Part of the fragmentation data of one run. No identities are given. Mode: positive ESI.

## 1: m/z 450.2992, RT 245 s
257.1327	49
264.1719	106
271.1097	55
377.2647	47
387.1268	45
402.2634	55
414.2816	97
432.2866	146
433.2869	76
450.2999	999

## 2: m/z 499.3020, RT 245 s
190.0468	620
211.1466	882
243.1394	593
248.1656	614
315.1627	598
321.1261	598
358.2099	855
401.2393	663
420.2965	710
485.2931	999

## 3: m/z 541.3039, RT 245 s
184.0698	675
201.1644	647
242.0765	641
280.1460	727
343.0978	681
382.1042	669
481.1418	709
521.2854	641
525.2791	999
539.2491	891

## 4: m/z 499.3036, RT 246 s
197.0944	437
203.1400	398
217.1154	405
249.1450	999
265.1188	501
273.1921	544
365.2287	491
405.1332	459
468.3066	444
497.2785	579

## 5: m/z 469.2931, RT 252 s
207.1405	172
225.0080	142
235.1418	147
267.1379	152
268.1733	162
305.1907	141
317.0997	129
435.1839	151
466.2914	999
467.2977	384

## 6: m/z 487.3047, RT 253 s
175.1447	329
199.1508	373
201.1666	293
203.1395	290
217.1238	480
229.1252	304
415.2566	463
451.2892	614
469.2926	463
487.3014	999

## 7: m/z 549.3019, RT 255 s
233.1151	999
234.1194	313
245.1190	382
245.1576	352
255.1812	296
273.1471	538
404.2684	292
547.2906	361
547.3127	350
549.2997	653

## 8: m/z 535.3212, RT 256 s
173.1279	229
203.1412	229
229.1545	234
233.1157	228
287.0552	999
420.2968	229
451.2784	366
469.2858	253
479.2754	321
481.2984	525

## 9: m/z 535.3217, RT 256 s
189.1253	134
201.1313	117
215.1445	129
231.1439	140
287.0528	999
288.0527	230
453.3040	112
463.2800	114
481.2911	129
535.3212	114

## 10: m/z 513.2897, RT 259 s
183.1149	839
197.1219	809
199.1156	759
201.1664	629
217.1188	999
223.1453	709
318.9981	704
383.2137	694
421.2752	839
485.3419	799

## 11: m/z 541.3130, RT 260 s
265.1457	23
285.0789	25
307.1999	37
312.1897	22
355.1541	35
466.2439	24
508.2844	28
539.2540	37
539.2937	35
541.3142	999

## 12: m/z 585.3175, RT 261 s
184.0728	711
187.1467	242
199.1474	304
225.1659	293
249.1472	224
405.3170	999
406.3210	209
423.3261	285
451.3187	267
543.3199	197

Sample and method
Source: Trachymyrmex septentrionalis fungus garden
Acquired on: maXis
Extract: dichloromethane/methanol
Method: C18 reversed phase, ESI, maXis Q-TOF
Material: fungus garden
Title: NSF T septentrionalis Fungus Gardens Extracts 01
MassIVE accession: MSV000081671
